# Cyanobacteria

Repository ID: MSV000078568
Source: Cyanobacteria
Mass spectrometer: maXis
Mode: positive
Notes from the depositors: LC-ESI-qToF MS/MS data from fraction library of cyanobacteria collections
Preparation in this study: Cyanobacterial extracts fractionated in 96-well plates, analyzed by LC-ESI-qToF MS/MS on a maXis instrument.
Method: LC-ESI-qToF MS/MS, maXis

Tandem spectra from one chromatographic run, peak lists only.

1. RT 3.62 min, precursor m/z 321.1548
162.9734/100
319.2148/74
190.1379/57
319.1512/57
319.1859/53
240.9861/52
301.1819/51
157.1184/43
261.1610/42
264.0598/42
95.0503/41
175.0755/41
269.0888/40
198.9900/39
121.0232/38
278.1862/38
120.0969/37
242.9831/37

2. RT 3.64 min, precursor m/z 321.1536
319.1889/100
162.9749/53
319.1526/47
180.9891/39
319.2218/38
236.1248/36
163.1460/32
124.9954/30
131.0832/30
188.1320/30
305.1228/30
109.9582/29
157.0784/28
247.1665/28
245.0875/27
207.0968/26
181.1253/25
245.1498/25

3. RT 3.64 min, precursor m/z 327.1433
285.2775/100
149.1364/64
131.0923/60
201.0243/58
264.9919/57
135.8576/55
163.0749/55
250.1661/55
256.1051/53
278.0170/53
147.1191/52
204.1125/52
219.1401/52
277.2147/49
318.0652/47
325.1787/47
175.1571/46
188.1238/46

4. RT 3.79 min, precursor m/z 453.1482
219.0334/100
321.1216/97
274.0934/84
381.8992/84
332.2232/82
229.0700/81
377.2357/81
248.0876/79
191.0723/77
311.1522/71
137.0550/69
439.2076/69
451.1135/69
172.0691/68
233.1202/68
280.1217/68
244.9666/66
375.1246/66

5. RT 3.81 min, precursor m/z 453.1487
314.2206/100
373.1351/85
132.0399/78
237.1019/69
224.0834/65
319.2597/65
323.2327/65
195.0981/64
317.1833/62
330.7852/60
387.2218/60
137.0574/59
323.1611/59
378.1641/59
298.9718/58
387.6918/58
451.1576/58
433.1739/56

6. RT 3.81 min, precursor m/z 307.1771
219.1362/100
305.1554/81
173.1306/65
191.1428/51
151.0774/43
220.1447/41
163.0721/37
121.0696/35
208.0627/33
177.1291/33
199.0563/29
305.2142/28
153.0896/27
78.0076/26
201.1702/26
143.0786/25
260.1756/25
193.0939/24

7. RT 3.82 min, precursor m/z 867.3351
453.1674/100
454.1689/34
455.1667/12
456.1693/8
437.1920/5

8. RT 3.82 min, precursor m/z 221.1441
161.1317/100
151.0765/42
123.0794/40
145.0978/34
219.1389/34
133.0986/31
179.1425/28
152.0776/24
120.0907/22
152.9492/22
212.0462/22
137.1389/21
159.1180/20
162.1391/20
166.0158/20
125.0582/20
167.9597/20
165.0964/19

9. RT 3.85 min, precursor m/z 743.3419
437.1948/100
438.1938/30
303.1293/10
439.1967/8
332.1808/8
327.2454/8
516.5860/8
483.2546/6
329.1767/6
675.6870/6
362.2167/6
459.0782/6
652.1142/6
741.3452/6
347.0603/6
123.0749/6
376.1749/6
437.3133/6

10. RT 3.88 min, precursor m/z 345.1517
191.1028/100
191.1417/98
111.0444/96
285.0093/96
343.1964/96
276.1604/95
311.1637/93
136.0486/91
280.0461/85
159.0782/84
107.0468/82
189.0813/82
214.9220/80
221.1093/80
261.0789/80
343.1310/80
343.2252/80
127.1432/78

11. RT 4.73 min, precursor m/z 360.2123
148.1114/100
128.0558/98
181.0993/96
115.0598/94
239.0934/93
121.0940/91
139.0428/91
224.9975/91
247.1486/91
173.1420/80
317.0659/80
165.0975/76
209.1917/76
139.1109/74
152.8663/74
260.1489/74
137.0416/72
138.0451/72

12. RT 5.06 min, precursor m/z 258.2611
215.1384/100
233.1496/37
136.9514/33
214.9416/33
239.1437/28
188.9598/28
207.1715/27
206.9711/27
217.7806/25
148.0007/24
181.1001/24
189.0857/24
255.1885/24
256.3103/23
256.2722/23
206.9482/22
187.1153/21

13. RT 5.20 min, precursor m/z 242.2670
159.0818/100
203.0990/99
133.0741/76
126.9532/73
235.9572/73
130.0047/67
172.0736/66
224.2022/63
201.1498/60
219.0863/60
159.0091/59
166.9494/59
203.0337/59
162.9715/56
214.0934/54
208.1693/53
217.9979/51
107.0822/50

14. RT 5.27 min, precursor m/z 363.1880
361.2382/100
226.9551/45
361.1978/38
355.2795/27
122.0689/26
360.2343/26
160.0825/26
129.0877/25
231.0289/25
315.8783/25
218.1275/24
315.1537/24
121.9480/23
303.3203/23
209.1095/22
361.1699/22
324.9607/21
107.9675/20

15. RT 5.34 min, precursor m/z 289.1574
287.1998/100
287.3120/85
151.1568/51
158.1194/47
200.8590/45
287.1614/45
249.9401/44
250.9667/42
205.1684/40
47.9341/39
241.0673/39
268.0233/38
183.1111/36
228.9612/36
151.0737/34
207.0337/34
256.9279/34
133.9799/33

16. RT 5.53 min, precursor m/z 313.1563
140.9713/100
168.0640/98
219.0856/97
155.1160/95
176.1717/95
163.0410/91
225.0903/91
229.0753/91
277.0131/86
176.0001/82
279.0669/82
128.9854/81
181.0541/81
176.8617/77
311.1633/77
247.0821/75
261.2224/75
212.9240/74

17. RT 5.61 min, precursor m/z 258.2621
256.2955/100
252.9022/67
129.9889/63
215.1071/60
131.0546/59
143.0817/59
218.9854/55
153.0141/51
195.1163/48
130.0837/47
175.9525/47
133.0852/46
175.0035/46
163.0485/44
256.2617/44
256.2230/43
192.0930/40
207.0677/40

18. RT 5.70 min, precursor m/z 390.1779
149.0212/100
357.8775/55
275.0489/54
179.1072/53
291.1691/51
315.1660/51
387.2407/51
305.1336/48
351.0630/48
120.0954/46
127.0737/45
269.1344/43
388.1623/43
269.8694/41
347.2001/41
325.2350/40
365.2516/40
280.1178/39

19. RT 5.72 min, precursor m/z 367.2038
303.2271/100
365.1469/58
304.2305/33
173.1315/31
365.1889/29
202.1350/28
278.0866/28
135.1173/27
198.8695/26
365.0994/26
233.0431/26
323.2249/26
365.2667/25
183.0215/23
183.1212/23
204.1827/23
256.2194/23
364.1837/23

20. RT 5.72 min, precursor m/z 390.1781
149.0224/100
111.0883/65
259.0491/64
388.2798/63
379.6862/58
326.0644/55
305.9091/47
179.0938/46
229.1622/46
372.1824/46
161.0939/45
244.1347/45
310.1207/45
287.8837/41
133.0873/40
165.1332/40
123.1146/39
249.1439/39

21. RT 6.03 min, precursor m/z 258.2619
256.3000/100
169.0765/18
240.2826/14
212.1144/13
135.0457/12
150.1331/12
187.1145/12
239.1427/12
181.1020/12
201.1286/11
156.1087/11
109.0634/11
215.0369/10
127.0782/10
175.9365/10
215.9044/10

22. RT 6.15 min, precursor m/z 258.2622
203.1348/100
256.2650/92
130.0903/73
169.1203/67
148.0750/66
171.1187/62
145.1189/57
232.9368/57
100.9995/54
180.9626/54
240.2608/54
165.0207/51
226.0970/49
233.8853/49
248.0960/49
127.0333/48
141.1270/46
256.2974/43

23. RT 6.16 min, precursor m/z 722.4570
163.1067/100
301.1333/87
611.4047/84
369.1827/74
135.0063/70
307.1214/70
175.0375/69
303.2005/69
443.2346/69
423.2225/65
338.0914/64
143.0434/62
445.2087/61
165.1281/60
288.9177/57
335.1238/57
261.8300/56
337.1993/56

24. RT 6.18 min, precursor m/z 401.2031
310.3109/100
311.3112/74
399.3973/56
399.2132/44
381.2815/43
299.1603/42
240.1436/37
362.1966/36
398.1994/35
231.1424/35
284.2591/34
283.2636/33
357.2001/33
121.0655/32
235.0583/32
331.0779/32
94.8742/32
321.2104/32

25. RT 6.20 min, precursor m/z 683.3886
137.0581/100
679.4733/90
301.1472/88
401.2302/82
680.4928/72
361.2285/71
180.0807/67
362.2389/66
559.9502/66
405.2993/65
380.0941/64
276.0666/61
203.1068/60
266.0750/60
318.1443/60
227.1264/59
210.0995/58
299.1333/55

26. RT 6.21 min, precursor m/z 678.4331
401.2320/100
662.4492/59
323.1432/56
366.9654/53
177.1208/49
279.1964/49
661.4482/49
264.1732/45
133.0866/41
285.1459/41
301.1364/41
149.0940/39
574.3938/38
660.5841/38
247.1289/36
344.2666/36
128.9515/35
221.1521/35

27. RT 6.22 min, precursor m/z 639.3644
291.1918/100
288.9319/73
365.1801/71
273.1453/65
144.9420/62
317.1975/62
193.1563/61
513.2551/61
376.1940/60
301.1501/59
546.8069/59
389.1477/58
305.2489/56
362.2401/56
361.2414/55
359.2180/54
361.1945/54
554.9143/54

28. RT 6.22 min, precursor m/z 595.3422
317.1082/100
315.2055/86
593.1967/84
553.2281/75
315.0818/71
399.8737/71
318.1302/70
281.1479/67
121.1052/65
310.1844/65
510.2617/65
303.1562/64
467.2796/61
551.8437/61
461.6918/58
593.2403/58
223.0649/57
301.1372/57

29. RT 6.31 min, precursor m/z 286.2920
284.3301/100
284.2953/79
268.2965/59
284.1654/56
253.1238/47
265.0731/45
153.1447/44
247.0914/42
257.1891/42
247.1165/41
153.1274/40
116.1060/39
180.0594/38
137.0954/36
243.2251/36
267.2318/36
149.1329/33
105.0816/32

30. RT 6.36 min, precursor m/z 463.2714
377.1960/100
156.0765/81
461.2411/78
267.1049/65
199.0944/63
461.3239/62
357.2459/60
142.0933/59
197.9645/59
247.0851/59
447.2734/59
344.1485/58
268.0098/57
278.9106/57
242.0875/54
327.2697/54
376.2324/53
421.3056/53
